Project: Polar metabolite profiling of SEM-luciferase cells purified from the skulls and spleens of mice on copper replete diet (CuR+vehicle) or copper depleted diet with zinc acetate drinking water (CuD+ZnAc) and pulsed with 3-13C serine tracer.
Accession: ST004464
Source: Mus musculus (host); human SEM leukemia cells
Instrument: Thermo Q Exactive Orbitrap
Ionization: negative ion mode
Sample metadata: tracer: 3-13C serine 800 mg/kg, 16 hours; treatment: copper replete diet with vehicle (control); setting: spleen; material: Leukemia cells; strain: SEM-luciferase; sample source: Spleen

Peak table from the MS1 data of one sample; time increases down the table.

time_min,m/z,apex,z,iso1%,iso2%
6.05,187.098,1.5e6,-,-,-
6.05,523.076,7.3e5,-,-,-
6.05,203.020,6.4e5,-,-,-
6.05,124.988,4.8e5,-,-,-
6.05,175.014,3.8e5,-,-,-
6.05,243.062,3.3e5,-,-,-
6.07,146.046,3.2e6,1,13,-
6.07,363.038,2.1e6,1,16,-
6.07,142.015,2.0e6,-,-,-
6.07,159.011,1.9e6,-,-,-
6.07,172.026,1.7e6,1,18,-
6.07,274.026,1.6e6,-,-,-
6.07,287.041,1.4e6,-,-,-
6.07,774.966,1.4e6,1,36,-
6.07,378.988,1.3e6,-,-,-
6.07,447.059,1.0e6,-,-,-
6.07,520.961,9.8e5,-,-,-
6.07,203.037,9.3e5,-,-,-
6.07,300.018,8.1e5,-,-,-
6.07,362.043,8.1e5,-,-,-
6.07,247.027,6.6e5,-,-,-
6.07,377.055,5.7e5,-,-,-
6.07,568.983,5.6e5,-,-,-
6.07,407.065,5.1e5,-,-,-
6.07,201.113,3.2e5,-,-,-
6.09,410.048,5.8e5,-,-,-
6.09,406.994,5.7e5,-,-,-
6.09,537.010,5.6e5,-,-,-
6.09,294.994,5.0e5,-,-,-
6.09,593.983,4.7e5,-,-,-
6.09,135.971,2.8e5,-,-,-
6.11,127.004,2.2e6,-,-,-
6.11,319.049,7.6e5,-,-,-
6.11,151.026,3.6e5,-,-,-
6.11,185.046,2.9e5,-,-,-
6.13,126.905,2.7e6,-,-,-
6.13,245.016,4.4e5,-,-,-
6.13,215.838,3.6e5,-,-,-
6.13,101.061,2.5e5,-,-,-
6.15,286.920,2.1e6,-,-,-
6.15,373.023,1.1e6,-,-,-
6.15,201.982,7.6e5,-,-,-
6.15,318.933,7.3e5,-,-,-
6.15,364.968,7.0e5,-,-,-
6.15,277.009,6.6e5,-,-,-
6.15,270.043,4.7e5,-,-,-
6.15,495.063,4.1e5,-,-,-
6.15,289.037,4.0e5,-,-,-
6.15,173.046,3.9e5,-,-,-
6.17,555.022,1.9e6,1,21,-
6.17,187.025,8.5e5,-,-,-
6.17,387.822,7.4e5,-,-,-
6.17,335.063,6.2e5,-,-,-
6.17,116.035,5.6e5,-,-,-
6.17,137.025,5.4e5,-,-,-
6.17,405.049,5.3e5,-,-,-
6.17,154.981,4.9e5,-,-,-
6.17,782.950,4.8e5,-,-,-
6.17,315.036,4.4e5,-,-,-
6.17,179.057,3.7e5,-,-,-
6.19,254.016,2.9e6,-,-,-
6.19,120.999,2.4e6,-,-,-
6.19,165.997,1.8e6,-,-,-
6.19,333.047,1.7e6,-,-,-
6.19,291.036,1.7e6,-,-,-
6.19,153.019,1.3e6,-,-,-
6.19,288.918,1.1e6,-,-,-
6.19,189.041,1.0e6,-,-,-
6.19,296.476,9.7e5,-,-,-
6.19,386.974,9.4e5,-,-,-
6.19,291.009,9.4e5,-,-,-
6.19,503.049,9.0e5,-,-,-
6.19,322.998,8.0e5,-,-,-
6.19,231.051,7.8e5,-,-,-
6.19,236.005,7.6e5,-,-,-
6.19,608.976,7.0e5,-,-,-
6.19,170.010,7.0e5,-,-,-
6.19,381.971,6.9e5,-,-,-
6.19,123.015,6.1e5,-,-,-
6.19,699.012,5.4e5,-,-,-
6.19,156.030,5.4e5,-,-,-
6.19,244.008,4.9e5,-,-,-
6.19,316.041,4.6e5,-,-,-
6.19,728.995,4.5e5,-,-,-
6.19,625.065,4.5e5,-,-,-
6.19,237.062,4.2e5,-,-,-
6.19,164.072,3.4e5,-,-,-
6.19,142.051,2.9e5,-,-,-
6.19,334.991,2.8e5,-,-,-
6.19,393.051,2.6e5,-,-,-
6.21,245.039,2.9e6,-,-,-
6.21,241.021,2.3e6,-,-,-
6.21,322.004,2.2e6,1,18,-
6.21,382.966,2.2e6,1,17,-
6.21,152.996,2.1e6,-,-,-
6.21,275.041,1.7e6,-,-,-
6.21,593.961,1.6e6,-,-,-
6.21,167.005,1.6e6,-,-,-
6.21,150.002,1.6e6,-,-,-
6.21,189.021,1.2e6,-,-,-
6.21,197.031,1.1e6,-,-,-
6.21,168.078,1.1e6,-,-,-
6.21,422.064,8.4e5,-,-,-
6.21,219.015,8.1e5,-,-,-
6.21,203.056,8.0e5,-,-,-
6.21,307.970,5.8e5,-,-,-
6.21,126.020,5.2e5,-,-,-
6.21,131.035,4.8e5,-,-,-
6.21,573.093,4.6e5,-,-,-
6.21,319.004,4.4e5,-,-,-
6.21,476.161,4.1e5,-,-,-
6.21,392.049,3.7e5,-,-,-
6.21,108.004,3.6e5,-,-,-
6.21,198.015,3.0e5,-,-,-
6.22,265.057,2.6e6,1,15,-
6.22,460.079,2.1e6,-,-,-
6.22,457.061,7.9e5,-,-,-
6.22,274.481,7.2e5,-,-,-
6.22,114.936,6.1e5,-,-,-
6.22,112.012,5.6e5,-,-,-
6.22,284.268,5.1e5,-,-,-
6.22,265.148,4.8e5,-,-,-
6.22,379.979,4.7e5,-,-,-
6.22,517.212,4.3e5,-,-,-
6.22,319.068,3.7e5,-,-,-
6.22,405.030,3.5e5,-,-,-
6.22,525.046,3.4e5,-,-,-
6.22,503.196,3.3e5,-,-,-
6.22,161.036,3.2e5,-,-,-
6.22,305.041,3.1e5,-,-,-
6.24,115.004,3.0e6,-,-,-
6.24,380.987,2.0e6,-,-,-
6.24,153.020,1.9e6,-,-,-
6.24,219.051,1.8e6,-,-,-
6.24,287.058,1.7e6,-,-,-
6.24,106.041,1.4e6,-,-,-
6.24,159.030,1.4e6,-,-,-
6.24,278.013,1.2e6,-,-,-
6.24,216.015,1.2e6,-,-,-
6.24,109.041,1.1e6,-,-,-
6.24,228.997,1.0e6,-,-,-
6.24,330.047,9.7e5,-,-,-
6.24,458.041,9.0e5,-,-,-
6.24,475.071,8.2e5,-,-,-
6.24,193.024,7.3e5,-,-,-
6.24,477.070,7.2e5,-,-,-
6.24,149.046,7.0e5,-,-,-
6.24,171.068,6.9e5,-,-,-
6.24,390.050,5.9e5,-,-,-
6.24,300.040,5.9e5,-,-,-
6.24,261.073,5.8e5,-,-,-
6.24,204.979,5.8e5,-,-,-
6.24,206.991,5.6e5,-,-,-
6.24,343.066,5.5e5,-,-,-
6.24,193.036,5.4e5,-,-,-
6.24,679.020,5.4e5,-,-,-
6.24,364.053,5.0e5,-,-,-
6.24,291.975,4.9e5,-,-,-
6.24,200.057,4.8e5,-,-,-
6.24,286.062,4.5e5,-,-,-
6.24,262.989,3.8e5,-,-,-
6.24,273.006,3.6e5,-,-,-
6.24,353.975,3.1e5,-,-,-
6.24,393.068,3.0e5,-,-,-
6.26,141.020,2.9e6,-,-,-
6.26,192.023,2.9e6,-,-,-
6.26,189.091,7.8e5,-,-,-
6.26,134.048,7.4e5,-,-,-
6.26,319.988,6.5e5,-,-,-
6.26,144.030,5.3e5,-,-,-
6.26,227.202,5.2e5,-,-,-
6.26,153.991,5.1e5,-,-,-
6.26,433.063,5.0e5,-,-,-
6.26,226.018,4.9e5,-,-,-
6.26,246.043,4.9e5,-,-,-
6.26,269.132,4.2e5,-,-,-
6.26,387.019,3.9e5,-,-,-
6.26,294.180,3.6e5,-,-,-
6.28,113.024,2.0e6,-,-,-
6.28,155.001,1.5e6,-,-,-
6.28,88.988,1.0e6,-,-,-
6.28,293.052,9.8e5,-,-,-
6.28,545.113,7.6e5,-,-,-
6.28,125.025,6.7e5,-,-,-
6.28,143.035,5.9e5,-,-,-
6.28,198.986,5.2e5,-,-,-
6.28,172.958,4.6e5,-,-,-
6.28,120.057,4.0e5,-,-,-
6.28,253.033,3.9e5,-,-,-
6.28,249.043,3.9e5,-,-,-
6.28,417.049,3.9e5,-,-,-
6.28,115.040,3.3e5,-,-,-
6.28,237.125,3.2e5,-,-,-
6.28,118.015,3.1e5,-,-,-
6.30,243.051,3.2e6,1,12,-
6.30,304.037,2.8e6,-,-,-
6.30,297.154,2.6e6,1,21,-
6.30,277.057,2.3e6,-,-,-
6.30,462.079,2.1e6,-,-,-
6.30,323.044,1.5e6,-,-,-
6.30,347.027,1.5e6,-,-,-
6.30,479.086,1.5e6,-,-,-
6.30,435.079,1.4e6,-,-,-
6.30,218.036,1.4e6,-,-,-
6.30,297.047,1.2e6,-,-,-
6.30,260.055,1.2e6,-,-,-
6.30,183.030,1.1e6,-,-,-
6.30,401.058,1.0e6,-,-,-
6.30,123.902,9.6e5,-,-,-
6.30,408.048,9.1e5,-,-,-
6.30,243.032,8.6e5,-,-,-
6.30,151.061,7.2e5,-,-,-
6.30,277.038,7.0e5,-,-,-
6.30,107.036,6.5e5,-,-,-
6.30,279.036,5.8e5,-,-,-
6.30,460.901,5.2e5,-,-,-
6.30,530.120,4.9e5,-,-,-
6.30,152.036,4.8e5,-,-,-
6.30,199.025,4.7e5,-,-,-
6.30,73.030,4.6e5,-,-,-
6.30,157.014,4.2e5,-,-,-
6.30,151.994,4.1e5,-,-,-
6.30,241.036,4.0e5,-,-,-
6.30,210.034,3.9e5,-,-,-
6.30,381.990,3.4e5,-,-,-
6.30,136.993,3.1e5,-,-,-
6.30,595.993,3.1e5,-,-,-
6.30,495.081,3.0e5,-,-,-
6.30,345.084,3.0e5,-,-,-
6.30,341.197,2.8e5,-,-,-
6.30,193.012,2.6e5,-,-,-
6.32,130.023,2.3e6,-,-,-
6.32,72.993,2.2e6,-,-,-
6.32,169.015,1.8e6,-,-,-
6.32,453.090,1.8e6,1,25,-
6.32,531.117,1.7e6,1,25,-
6.32,293.176,1.4e6,-,-,-
6.32,469.085,1.3e6,-,-,-
6.32,212.076,9.5e5,-,-,-
6.32,374.079,9.3e5,-,-,-
6.32,186.087,8.9e5,-,-,-
6.32,458.903,8.8e5,-,-,-
6.32,381.032,5.2e5,-,-,-
6.32,100.041,4.6e5,-,-,-
6.32,413.072,4.1e5,-,-,-
6.32,96.009,3.6e5,-,-,-
6.32,283.044,3.3e5,-,-,-
6.32,427.941,3.0e5,-,-,-
6.32,277.944,2.0e5,-,-,-
6.34,114.056,3.4e6,-,-,-
6.34,487.095,7.0e5,-,-,-
6.34,122.025,5.9e5,-,-,-
6.34,139.004,4.4e5,-,-,-
6.34,202.049,4.2e5,-,-,-
6.34,319.021,4.2e5,-,-,-
6.34,281.249,3.6e5,-,-,-
6.34,351.012,2.8e5,-,-,-
6.34,129.092,2.5e5,-,-,-
6.36,324.066,1.5e6,1,21,-
6.36,185.987,7.7e5,-,-,-
6.36,292.032,7.5e5,-,-,-
6.36,370.060,6.0e5,-,-,-
6.36,233.048,5.4e5,-,-,-
6.36,183.013,5.1e5,-,-,-
6.36,215.020,5.0e5,-,-,-
6.36,125.900,4.7e5,-,-,-
6.36,112.017,4.1e5,-,-,-
6.36,128.010,4.0e5,-,-,-
6.36,437.075,3.8e5,-,-,-
6.36,222.982,3.2e5,-,-,-
6.38,378.135,1.2e6,-,-,-
6.38,305.052,1.0e6,-,-,-
6.38,225.041,7.7e5,-,-,-
6.38,172.026,4.5e5,-,-,-
6.38,115.077,4.1e5,-,-,-
6.38,493.082,4.1e5,-,-,-
6.38,179.035,2.5e5,-,-,-
6.40,207.030,6.6e5,-,-,-
6.40,478.089,3.2e5,-,-,-
6.40,440.087,2.7e5,-,-,-
6.40,223.025,2.6e5,-,-,-
6.42,235.046,6.1e5,-,-,-
6.42,157.087,2.8e5,-,-,-
6.42,142.023,2.5e5,-,-,-
6.44,575.108,6.4e5,-,-,-
6.44,207.013,3.8e5,-,-,-
6.44,474.088,2.9e5,-,-,-
6.44,287.965,2.7e5,-,-,-
6.44,531.227,2.3e5,-,-,-
6.45,505.065,7.5e5,-,-,-
6.45,593.118,5.3e5,-,-,-
6.45,251.078,4.0e5,-,-,-
6.45,129.056,2.4e5,-,-,-
6.45,132.868,2.0e5,-,-,-
6.47,349.059,6.3e5,-,-,-
6.47,382.064,4.3e5,-,-,-
6.47,415.009,4.0e5,-,-,-
6.47,549.987,4.0e5,-,-,-
6.47,80.012,3.6e5,-,-,-
6.47,343.029,2.9e5,-,-,-
6.47,435.957,2.9e5,-,-,-
6.47,155.035,2.8e5,-,-,-
6.47,140.036,1.8e5,-,-,-
6.49,141.020,1.8e6,-,-,-
6.49,242.177,1.1e6,-,-,-
6.49,170.994,1.0e6,-,-,-
6.49,217.036,6.4e5,-,-,-
6.49,334.999,4.1e5,-,-,-
6.49,197.995,3.8e5,-,-,-
6.49,249.026,2.7e5,-,-,-
6.49,112.004,2.6e5,-,-,-
6.49,185.046,2.6e5,-,-,-
6.49,271.229,1.8e5,-,-,-
6.51,291.009,1.0e6,-,-,-
6.51,194.991,6.5e5,-,-,-
6.51,143.072,3.1e5,-,-,-
6.51,116.935,2.7e5,-,-,-
6.51,307.004,2.7e5,-,-,-
6.53,257.031,8.3e5,-,-,-
6.53,244.008,5.6e5,-,-,-
6.53,229.036,4.3e5,-,-,-
6.53,820.574,4.1e5,1,48,-
6.53,295.068,2.9e5,-,-,-
6.53,425.058,2.9e5,-,-,-
6.53,277.944,2.6e5,-,-,-
6.53,424.063,2.5e5,-,-,-
6.53,167.989,2.4e5,-,-,-
6.53,418.045,2.2e5,-,-,-
6.53,221.155,2.1e5,-,-,-
6.55,127.004,2.4e6,1,9,-
6.55,155.001,1.4e6,-,-,-
6.55,205.160,1.1e6,1,22,-
6.55,131.035,9.2e5,-,-,-
6.55,300.017,4.1e5,-,-,-
6.55,223.046,3.5e5,-,-,-
6.55,451.091,3.4e5,-,-,-
6.55,309.985,2.2e5,-,-,-
6.57,157.124,1.1e6,-,-,-
6.57,106.041,9.1e5,-,-,-
6.57,152.981,8.8e5,-,-,-
6.57,394.987,8.5e5,-,-,-
6.57,153.992,2.7e5,-,-,-
6.57,236.106,2.4e5,-,-,-
6.57,120.057,1.9e5,-,-,-
6.57,381.971,1.8e5,-,-,-
6.59,100.986,9.0e5,-,-,-
6.59,383.115,8.8e5,-,-,-
6.59,249.062,8.8e5,-,-,-
6.59,162.041,6.6e5,-,-,-
6.59,85.004,6.5e5,-,-,-
6.59,417.951,1.9e5,-,-,-
6.61,295.886,1.8e6,-,-,-
6.61,297.883,1.2e6,-,-,-
6.61,340.204,1.1e6,-,-,-
6.61,251.998,3.0e5,-,-,-
6.61,151.997,2.6e5,-,-,-
6.61,126.905,2.3e5,-,-,-
6.61,154.981,2.3e5,-,-,-
6.61,153.990,1.9e5,-,-,-
6.61,88.012,1.8e5,-,-,-
6.61,224.003,1.7e5,-,-,-
6.63,287.052,1.5e6,1,16,-
6.63,331.049,5.8e5,-,-,-
6.63,377.074,2.1e5,-,-,-
6.65,228.000,7.4e5,-,-,-
6.65,391.089,4.0e5,-,-,-
6.65,578.932,3.5e5,-,-,-
6.65,297.244,2.5e5,-,-,-
6.65,281.028,1.9e5,-,-,-
6.65,184.961,1.9e5,-,-,-
6.67,100.004,1.6e6,-,-,-
6.67,325.998,5.1e5,-,-,-
6.67,135.045,4.9e5,-,-,-
6.67,163.077,4.8e5,-,-,-
6.67,379.090,3.7e5,-,-,-
6.67,125.002,2.5e5,-,-,-
6.67,108.992,2.4e5,-,-,-
6.67,228.161,1.8e5,-,-,-
6.67,212.057,1.7e5,-,-,-
6.69,213.002,4.6e5,-,-,-
6.69,136.994,3.4e5,-,-,-
6.70,361.079,8.7e5,-,-,-
6.70,212.018,2.2e5,-,-,-
6.72,111.020,6.2e5,-,-,-
6.72,331.068,6.1e5,-,-,-
6.72,263.041,4.8e5,-,-,-
6.72,327.181,4.5e5,-,-,-
6.72,229.997,3.3e5,-,-,-
6.72,423.040,2.6e5,-,-,-
6.72,389.074,2.5e5,-,-,-
6.72,750.549,2.1e5,-,-,-
6.72,419.068,2.1e5,-,-,-
6.72,848.604,1.8e5,-,-,-
6.72,318.028,1.8e5,-,-,-
6.72,243.180,1.7e5,-,-,-
6.74,267.072,3.2e5,-,-,-
6.74,74.025,3.1e5,-,-,-
6.74,394.069,2.8e5,-,-,-
6.74,161.036,2.2e5,-,-,-
6.76,359.049,7.0e5,-,-,-
